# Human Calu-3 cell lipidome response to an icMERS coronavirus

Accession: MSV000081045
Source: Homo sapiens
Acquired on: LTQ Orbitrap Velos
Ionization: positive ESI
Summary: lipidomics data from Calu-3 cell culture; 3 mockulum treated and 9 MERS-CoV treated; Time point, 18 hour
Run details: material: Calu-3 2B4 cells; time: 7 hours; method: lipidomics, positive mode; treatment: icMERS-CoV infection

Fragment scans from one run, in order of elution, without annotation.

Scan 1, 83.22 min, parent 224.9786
strong (>30%): 207.1281
medium (5-30%): 137.1348 151.1152 165.0625 167.0853 168.1654 179.0908 183.1253 189.1981 208.1489

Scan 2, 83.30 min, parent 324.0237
strong (>30%): 264.0380 265.0001 306.3274
medium (5-30%): 180.1189 266.0196 268.2713 280.2044 281.1176 307.2644 315.2793

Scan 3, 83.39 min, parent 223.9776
strong (>30%): 163.9987 206.1852 207.0984
medium (5-30%): 110.1242 116.0167 124.0846 138.0916 148.0527 167.0998 182.0078

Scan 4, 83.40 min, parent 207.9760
strong (>30%): 207.9758
weak (<5%): 113.8615 116.0529 125.1645 138.9093 166.0862 190.1213

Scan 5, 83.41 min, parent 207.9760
strong (>30%): 116.0093 166.0716 190.1277 191.1292 199.1640
medium (5-30%): 97.0265 123.0099 150.0805 167.0380 180.1058

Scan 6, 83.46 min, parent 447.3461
strong (>30%): 141.0349 289.1276 307.1499
medium (5-30%): 84.9992 99.0059 148.9488 429.4083

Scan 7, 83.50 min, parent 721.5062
strong (>30%): 636.4344 661.5392 663.3424 702.6916 703.6936 704.7449
medium (5-30%): 184.0892 660.5249 705.7133 712.5453

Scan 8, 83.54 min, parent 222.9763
strong (>30%): 163.0434 205.1394
medium (5-30%): 121.0231 165.1156 167.1719 177.0439 181.0748 182.0340 206.1663 207.0486

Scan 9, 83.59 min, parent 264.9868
strong (>30%): 222.9767 223.9780 264.9867
medium (5-30%): 221.9924 224.9787
weak (<5%): 247.2420

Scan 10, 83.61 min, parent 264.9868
strong (>30%): 247.2199
medium (5-30%): 123.0004 135.0879 137.1243 205.1563 207.1022 219.1870 221.2615 223.1243 229.2259

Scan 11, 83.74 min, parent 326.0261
strong (>30%): 266.0789 267.0150 308.3627
medium (5-30%): 268.2132 284.2291 290.2644 309.2399 318.3163
weak (<5%): 307.3414

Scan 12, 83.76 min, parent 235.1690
strong (>30%): 193.0224 217.1901
medium (5-30%): 175.1238 176.1978 177.1043 179.1696 189.2090 192.2122 218.1855
weak (<5%): 194.1911

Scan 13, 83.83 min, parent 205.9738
strong (>30%): 205.9738
weak (<5%): 120.0672 121.8345

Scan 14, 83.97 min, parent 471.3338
strong (>30%): 411.2653 412.3475 413.1871 453.4950 454.4114
medium (5-30%): 386.2916 397.3640 408.3758 414.1690 427.2460

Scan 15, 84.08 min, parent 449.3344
strong (>30%): 141.0745 142.0267 290.1594 291.2225 389.2649 391.2607 431.4444 432.2788
medium (5-30%): 390.1522 393.2092

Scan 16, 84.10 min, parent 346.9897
strong (>30%): 329.2961
medium (5-30%): 187.0244 207.1149 247.0314 287.2730 289.1400 291.1250 304.2991 319.2365 338.8193

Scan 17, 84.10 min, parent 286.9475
strong (>30%): 104.9920 177.0673
weak (<5%): 160.9759 224.9671

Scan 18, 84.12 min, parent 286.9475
strong (>30%): 104.9177 177.0675 269.2845
medium (5-30%): 204.9201 213.0693 227.1866 229.0181 245.1003 268.0954 270.2899

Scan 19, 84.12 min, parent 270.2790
strong (>30%): 270.2787
weak (<5%): 104.9915 142.9388 179.0739 184.9855 193.0258 207.9720 212.1422 254.2515

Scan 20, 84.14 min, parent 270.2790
strong (>30%): 252.2341 253.1927
medium (5-30%): 139.0674 184.9034 186.9165 197.0632 210.1420 228.1925 234.2247 235.2813

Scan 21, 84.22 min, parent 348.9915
strong (>30%): 331.3169
medium (5-30%): 186.9728 195.0340 267.0283 273.0552 289.1496 291.1560 306.9924 321.2473 347.1004

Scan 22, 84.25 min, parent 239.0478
strong (>30%): 116.9678 138.0002 162.0002 179.0267 180.9948 196.0391 197.0405
medium (5-30%): 117.9711 156.0110 182.1537

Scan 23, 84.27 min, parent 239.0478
strong (>30%): 178.9583 197.0152 221.1222
medium (5-30%): 133.0789 181.1630 182.1204 196.0803 222.2513
weak (<5%): 195.1048

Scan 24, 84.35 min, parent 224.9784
strong (>30%): 207.0771
medium (5-30%): 124.0426 165.1142 168.1756 179.1409 182.1433 183.1296 183.9484 189.2042 208.1406

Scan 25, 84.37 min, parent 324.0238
strong (>30%): 263.9979 264.9418 306.2719 307.1554
medium (5-30%): 180.0396 236.1878 266.0638 282.1765 289.2763 305.2992

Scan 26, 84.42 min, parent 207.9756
strong (>30%): 207.9758
weak (<5%): 148.1116 159.0888 166.0869 190.1228 201.8141

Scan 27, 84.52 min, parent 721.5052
strong (>30%): 661.4673 694.4536 702.9255 704.1982 705.2427
medium (5-30%): 184.1563 549.2145 639.3577 662.3595 663.7026

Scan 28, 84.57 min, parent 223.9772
strong (>30%): 116.0003 124.1554 163.9912 182.0800 206.2147 207.1612
medium (5-30%): 147.9644 162.9587 180.2137 205.1345

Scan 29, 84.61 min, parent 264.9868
strong (>30%): 222.9766 223.9779 264.9866
medium (5-30%): 221.9926 224.9786

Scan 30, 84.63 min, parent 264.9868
strong (>30%): 247.2140
medium (5-30%): 135.1395 137.0502 149.1526 151.1566 163.1514 205.1745 207.0827 219.0883 223.0089

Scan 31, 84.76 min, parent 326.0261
strong (>30%): 266.0023 266.9914 308.3401
medium (5-30%): 265.0731 284.1540 291.2754 307.2290 309.1629
weak (<5%): 243.9816 298.2816

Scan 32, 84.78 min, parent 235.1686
strong (>30%): 192.9677 217.1665
medium (5-30%): 175.1284 179.0586 193.9731 218.1577
weak (<5%): 149.0900

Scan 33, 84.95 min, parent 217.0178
strong (>30%): 155.0775 157.0938 173.0804 199.1324
medium (5-30%): 129.0387 147.1326 157.9101 158.8597 175.1386 200.0945

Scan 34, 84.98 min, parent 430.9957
strong (>30%): 98.9838
medium (5-30%): 104.9920 208.9529 210.9500 311.2943

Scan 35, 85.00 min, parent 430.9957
strong (>30%): 318.8756 320.9480 413.4001
medium (5-30%): 104.9978 208.9383 311.2664 349.0462 371.3521 373.1736 414.4054

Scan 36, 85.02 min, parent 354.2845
strong (>30%): 102.9805 175.0241 337.3378
medium (5-30%): 267.0443 294.1677 295.1072 319.2664 336.3256
weak (<5%): 272.1798 296.2168

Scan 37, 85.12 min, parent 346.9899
strong (>30%): 329.2601
medium (5-30%): 161.0639 187.0555 205.0465 261.9649 263.1464 286.9907 289.1501 300.2579 311.2137

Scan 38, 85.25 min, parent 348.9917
strong (>30%): 331.2463
medium (5-30%): 195.1175 267.0705 289.1951 291.0583 304.3035 306.9488 313.1478 332.3743 340.7909

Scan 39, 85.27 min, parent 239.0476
strong (>30%): 116.9678 138.0002 162.0002 179.0267 180.9948 196.0394 197.0406
medium (5-30%): 117.9710 138.9842 182.1538

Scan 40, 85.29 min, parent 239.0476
strong (>30%): 179.0032 197.0170 221.1426
medium (5-30%): 132.9958 181.0144 182.1043 195.0529 195.9966 203.1909 222.1785

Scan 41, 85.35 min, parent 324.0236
strong (>30%): 264.0243 265.0132 306.2587 307.3434
medium (5-30%): 180.0949 243.1443 266.0188 267.1642 282.0979 305.3280

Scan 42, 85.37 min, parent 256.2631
strong (>30%): 196.1524 238.0835 239.1030
medium (5-30%): 197.0453 198.0565 210.1652 211.0945 214.0980 220.0580 221.2383

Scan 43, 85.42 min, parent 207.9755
strong (>30%): 207.9758
weak (<5%): 98.0965 125.0922 148.1117 151.1227 156.9312 166.0857 166.1245 170.9179 190.1226

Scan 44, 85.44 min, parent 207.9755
strong (>30%): 116.0874 151.0384 162.0530 166.0915 180.0713 191.0585
medium (5-30%): 119.0976 152.0862 166.8546 173.0057

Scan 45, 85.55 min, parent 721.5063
strong (>30%): 184.0500 469.4376 633.5628 636.1379 661.5701 663.4855 703.0892 703.7631 704.6119 705.5313

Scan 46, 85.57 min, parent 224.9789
strong (>30%): 207.1208
medium (5-30%): 124.0731 137.1357 165.1025 168.0936 179.0437 182.1770 183.1119 189.1678 208.2281

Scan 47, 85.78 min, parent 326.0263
strong (>30%): 265.9742 266.9520 308.2719
medium (5-30%): 250.9425 265.2169 268.0887 284.2266 290.1823 298.3155 309.2807

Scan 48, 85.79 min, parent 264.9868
strong (>30%): 222.9767 223.9780 264.9868
medium (5-30%): 221.9925 224.9787
weak (<5%): 247.2417

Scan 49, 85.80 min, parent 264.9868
strong (>30%): 247.2312
medium (5-30%): 81.0854 109.1364 163.0822 165.0665 205.0311 207.0596 219.2454 246.2834 248.1898

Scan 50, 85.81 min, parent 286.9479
strong (>30%): 104.9920
medium (5-30%): 177.0671
weak (<5%): 224.9644

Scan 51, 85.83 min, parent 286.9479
strong (>30%): 104.9344 269.1811
medium (5-30%): 139.0881 205.0359 225.1675 227.0479 229.0011 243.8908 245.1053 270.0519

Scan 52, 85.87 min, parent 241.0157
strong (>30%): 181.0070 181.9672 223.1245
medium (5-30%): 183.0217 195.1724 198.9796
weak (<5%): 224.1107

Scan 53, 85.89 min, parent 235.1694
strong (>30%): 192.9777 217.1015
medium (5-30%): 175.1354 176.0887 179.0970 189.0623 207.2029 218.1605
weak (<5%): 194.0410

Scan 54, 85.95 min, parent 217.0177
strong (>30%): 155.1864 157.0443 173.0973 199.1642
medium (5-30%): 133.0316 158.0590 159.1028 161.1523 175.0710 175.9514

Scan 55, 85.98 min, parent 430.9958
strong (>30%): 98.9838 208.9530
medium (5-30%): 104.9919 210.9497 311.2937 343.0143

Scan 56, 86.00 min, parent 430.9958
strong (>30%): 319.0161 320.8756 349.0027 413.3718
medium (5-30%): 104.9042 208.8921 311.3029 343.0799 371.0842 373.2036

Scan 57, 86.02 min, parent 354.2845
strong (>30%): 103.0109 175.0747 337.2897
medium (5-30%): 266.9936 269.1435 294.1224 295.0586 296.1985 297.2452 311.1695

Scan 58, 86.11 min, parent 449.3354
strong (>30%): 123.1159 133.1617 149.0231 162.0098 198.0869 214.7859 266.9864 305.9859 347.7680 389.2293

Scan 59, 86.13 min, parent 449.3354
strong (>30%): 290.1603 389.2506 391.1877 431.3166 432.3308
medium (5-30%): 141.0364 142.0803 291.2021 390.4274 413.4219

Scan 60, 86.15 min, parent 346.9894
strong (>30%): 259.1913 264.8830 287.0967 288.2532 305.1059 329.2478
medium (5-30%): 262.1029 283.1837 289.0950 305.9593

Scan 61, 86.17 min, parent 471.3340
strong (>30%): 411.2977 413.2483 453.3540 454.4712
medium (5-30%): 383.3224 389.0842 397.3307 412.0639 414.2334 436.3220

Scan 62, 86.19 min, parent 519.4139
strong (>30%): 459.1992 461.3582 501.4358
medium (5-30%): 431.3566 434.9093 460.3065 473.7173 483.3961 489.4845 502.3818

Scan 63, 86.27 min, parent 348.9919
strong (>30%): 331.2125
medium (5-30%): 191.0801 243.1949 261.1646 289.0164 289.7934 291.0186 313.3013 321.1365 332.1910

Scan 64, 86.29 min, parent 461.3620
strong (>30%): 84.9871 99.0472 140.9164 155.0814 289.1343 303.1805 307.1479 401.1240 443.3152 444.3846

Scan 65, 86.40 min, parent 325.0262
strong (>30%): 264.9828 266.0111 267.0287 307.3279
medium (5-30%): 193.1133 243.0712 251.2322 283.2258 289.2650 306.3540

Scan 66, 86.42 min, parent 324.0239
strong (>30%): 264.0327 264.9696 266.0419 306.1677
medium (5-30%): 180.0185 239.0646 243.0937 267.1030 305.2321 307.2133

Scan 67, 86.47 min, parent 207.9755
strong (>30%): 165.1454 166.1480 190.1349 191.0580
medium (5-30%): 116.1362 121.0354 124.9977 149.1356 162.9339 167.0461

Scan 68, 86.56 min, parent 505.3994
strong (>30%): 487.4775 488.4815 497.0685
medium (5-30%): 420.3601 423.1079 427.1418 445.3795 446.6961 447.4530 462.4547

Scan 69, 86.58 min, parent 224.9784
strong (>30%): 179.1056 183.0797 207.0778
medium (5-30%): 147.0854 151.1312 165.0130 167.0992 169.0959 183.8665 208.0943

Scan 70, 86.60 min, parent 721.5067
strong (>30%): 184.0284 404.6530 597.6716 635.8781 639.4521 661.5977 662.2974 703.0026 703.7816 704.8286

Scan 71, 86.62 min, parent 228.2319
strong (>30%): 128.1292 168.0600 210.1385 211.1071
medium (5-30%): 170.1701 182.1405 186.0806 187.1404 193.0739 211.9844

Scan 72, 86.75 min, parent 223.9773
strong (>30%): 116.0639 148.0884 149.1624 164.0291 182.1308 206.1501 207.2109
medium (5-30%): 124.0542 188.0390 196.1338

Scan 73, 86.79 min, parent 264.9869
strong (>30%): 222.9768 223.9781 264.9869
medium (5-30%): 221.9928 224.9788

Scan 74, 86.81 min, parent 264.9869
strong (>30%): 247.1704
medium (5-30%): 123.0574 135.0894 163.1155 177.1074 191.1190 205.1338 207.0764 223.1320 248.0866

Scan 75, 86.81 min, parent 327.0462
strong (>30%): 98.9838 223.9945 224.9788 249.9740 266.9837 267.0064
medium (5-30%): 216.9919 233.0363 266.0064 267.9936

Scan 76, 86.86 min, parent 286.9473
strong (>30%): 104.9920 177.0676

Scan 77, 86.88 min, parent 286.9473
strong (>30%): 104.8886 269.1708
medium (5-30%): 177.0376 205.0980 227.1411 229.0202 251.2745 259.2539 268.2877 270.2640

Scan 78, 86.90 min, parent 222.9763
strong (>30%): 205.1324
medium (5-30%): 137.1307 163.1037 165.1314 177.0948 180.1468 181.1056 181.9417 187.1546 195.2268

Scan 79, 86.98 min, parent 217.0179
strong (>30%): 155.0286 156.9844 173.0060 199.0912
medium (5-30%): 59.0110 83.0067 128.9579 171.1187 175.1370 200.1830

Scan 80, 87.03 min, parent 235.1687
strong (>30%): 192.9593 217.1950
medium (5-30%): 175.0283 179.0966 189.1148 218.2026
weak (<5%): 175.9981 191.1477 194.1554

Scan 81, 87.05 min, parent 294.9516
strong (>30%): 123.0799 137.9996 178.9719 179.0265 277.2112 294.9516
medium (5-30%): 155.8820 180.9159 226.1758 277.1629

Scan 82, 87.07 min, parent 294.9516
strong (>30%): 235.0714 277.1816
medium (5-30%): 123.0808 179.0797 207.1710 221.1534 239.2164 249.1960 253.1680 278.2156

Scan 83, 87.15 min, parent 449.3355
strong (>30%): 449.3365
medium (5-30%): 141.1347 142.1759 290.2570 291.2055 309.3091 389.3755 391.3431 431.4005 432.3298

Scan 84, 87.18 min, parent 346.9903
strong (>30%): 329.3652
medium (5-30%): 187.1362 262.0368 265.0519 287.2335 288.8954 303.3267 305.2203 311.2644 319.0908

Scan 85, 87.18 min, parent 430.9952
strong (>30%): 98.9838
medium (5-30%): 104.9921 208.9528 311.2946 312.2973

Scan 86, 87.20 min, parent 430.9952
strong (>30%): 318.8980 320.9468 413.3835
medium (5-30%): 104.9076 208.9588 311.3699 342.9777 349.0132 371.2744 373.0037

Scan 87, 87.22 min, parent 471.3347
strong (>30%): 383.1880 388.9712 411.1994 413.2078 453.3272 454.3477
medium (5-30%): 341.2707 387.0837 412.2426 429.3697

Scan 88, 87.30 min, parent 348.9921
strong (>30%): 289.1855 291.2091 313.2299 331.3303
medium (5-30%): 109.1072 181.1736 267.1387 288.2784 306.2385 332.3047

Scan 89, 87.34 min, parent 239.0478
strong (>30%): 178.9482 197.0002 221.1139
medium (5-30%): 133.0580 177.1140 179.8513 182.1677 193.1070 195.9724 222.1564

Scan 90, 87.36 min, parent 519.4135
strong (>30%): 459.2633 501.4510
medium (5-30%): 434.3866 435.2869 443.3449 445.3989 461.2951 502.3272 503.2888 510.7664

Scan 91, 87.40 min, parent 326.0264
strong (>30%): 265.9666 266.9741 308.1489
medium (5-30%): 263.8981 264.9065 268.1216 290.1481 307.2957 309.1318
weak (<5%): 244.9733

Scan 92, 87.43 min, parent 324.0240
strong (>30%): 264.0704 264.9926 306.2654
medium (5-30%): 179.9915 210.1305 235.2378 239.1003 266.0438 296.3311 305.3667

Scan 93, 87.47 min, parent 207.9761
strong (>30%): 207.9759
weak (<5%): 98.0965 148.1113 150.0115 151.1224 166.0857 171.0672 190.1235

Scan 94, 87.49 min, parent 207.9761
strong (>30%): 166.0022 180.1373 190.1528 191.1021
medium (5-30%): 124.1428 150.0887 163.9762 166.9863 181.0275 193.0612

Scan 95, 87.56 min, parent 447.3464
strong (>30%): 141.0214 289.1067 307.1018
medium (5-30%): 84.9975 98.9999 148.9863 429.3239 447.3404

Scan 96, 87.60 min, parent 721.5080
strong (>30%): 661.4857 703.6643
medium (5-30%): 184.1794 637.2279 639.2662 662.4217 663.4383 685.5401 704.5731 705.8275

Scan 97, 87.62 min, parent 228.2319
strong (>30%): 128.0550 193.1608 210.1208 211.0771
medium (5-30%): 167.9356 169.1386 170.1313 186.0270 192.2230 200.0685

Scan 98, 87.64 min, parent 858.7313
strong (>30%): 183.9707 840.9776
medium (5-30%): 630.5648 717.8654 773.5573 798.6958 799.7664 801.1741 840.2496 841.7897

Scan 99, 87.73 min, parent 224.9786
strong (>30%): 207.1771
medium (5-30%): 111.1137 165.0082 168.1293 179.1938 182.0774 183.0500 184.0875 189.1330 208.1090

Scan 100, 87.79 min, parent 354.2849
strong (>30%): 102.9644 175.0062 336.1975 337.1621
medium (5-30%): 266.9816 285.0393 294.2331 295.2353 296.2727 312.1951

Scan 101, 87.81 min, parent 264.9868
strong (>30%): 222.9767 223.9780 264.9868
medium (5-30%): 221.9925 224.9787
weak (<5%): 247.2419

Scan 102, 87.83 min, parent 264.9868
strong (>30%): 247.2525
medium (5-30%): 135.1242 149.0549 165.1667 181.1261 205.0588 219.2083 248.2352
weak (<5%): 95.1323 137.0971

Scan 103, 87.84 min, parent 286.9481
strong (>30%): 104.9920
medium (5-30%): 177.0672

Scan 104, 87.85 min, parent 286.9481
strong (>30%): 104.9703 269.1307
medium (5-30%): 109.0195 155.0106 177.1479 197.0728 205.0575 227.2005 229.0126 272.1184

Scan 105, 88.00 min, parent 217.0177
strong (>30%): 155.0227 157.0865 173.0473 199.0115
medium (5-30%): 59.0458 111.1150 114.1073 158.0222 175.1220 189.1370

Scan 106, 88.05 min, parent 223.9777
strong (>30%): 109.9802 116.0638 163.9611 206.0820
medium (5-30%): 148.0339 166.1792 167.0752 182.1414 183.0285 207.1067

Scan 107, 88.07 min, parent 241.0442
strong (>30%): 139.9972 181.0237 181.9790 182.9918
medium (5-30%): 139.9684 158.0071 163.9684 163.9975 180.9947 199.0344

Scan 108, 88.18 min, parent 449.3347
strong (>30%): 141.1770 290.2631 291.2289 389.1855 431.4314
medium (5-30%): 99.0564 367.0759 391.1579 413.4615 432.2580

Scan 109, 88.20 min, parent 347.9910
strong (>30%): 288.0277 330.1840 331.2480
medium (5-30%): 162.0064 177.2306 181.1512 289.0881 317.9897 329.2693 346.2043

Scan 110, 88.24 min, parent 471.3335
strong (>30%): 387.1051 389.1739 411.3635 453.4962 454.2980
medium (5-30%): 329.3058 386.1303 397.2632 412.4875 455.3313

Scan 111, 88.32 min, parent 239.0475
strong (>30%): 138.0002 162.0003 179.0268 180.9949 197.0407
medium (5-30%): 116.9678 117.9711 182.1534 196.0393 222.1845

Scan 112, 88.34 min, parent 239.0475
strong (>30%): 178.9496 196.9594
medium (5-30%): 133.0340 182.0973 196.0213 221.0647 222.0824
weak (<5%): 181.0623 193.1212

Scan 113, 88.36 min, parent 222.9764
strong (>30%): 205.1053
medium (5-30%): 163.0696 165.0700 167.0438 177.0780 181.1794 187.1016 195.1297 206.1250 207.0514

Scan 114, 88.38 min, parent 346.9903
strong (>30%): 259.2087 287.0536 329.1611 330.1334
medium (5-30%): 137.1085 187.0255 193.1683 265.0386 274.9719 305.1561

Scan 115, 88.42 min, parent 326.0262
strong (>30%): 266.1051 266.9926 308.2156
medium (5-30%): 309.3393
weak (<5%): 237.2049 240.9214 264.2910 267.9511 269.1622 279.8308

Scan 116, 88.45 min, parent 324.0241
strong (>30%): 264.0081 264.9851 306.2725
medium (5-30%): 187.0138 239.0635 243.0706 266.0084 282.1469 305.3654 307.2963

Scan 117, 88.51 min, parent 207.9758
strong (>30%): 207.9760
weak (<5%): 113.9898 125.0711 148.0732 148.1118 151.1234 166.0864 190.1231 190.1597

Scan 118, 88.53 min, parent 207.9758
strong (>30%): 166.1123 180.1782 190.1812 191.1122
medium (5-30%): 113.1173 138.1101 148.0881 150.0927 165.1512 191.8763
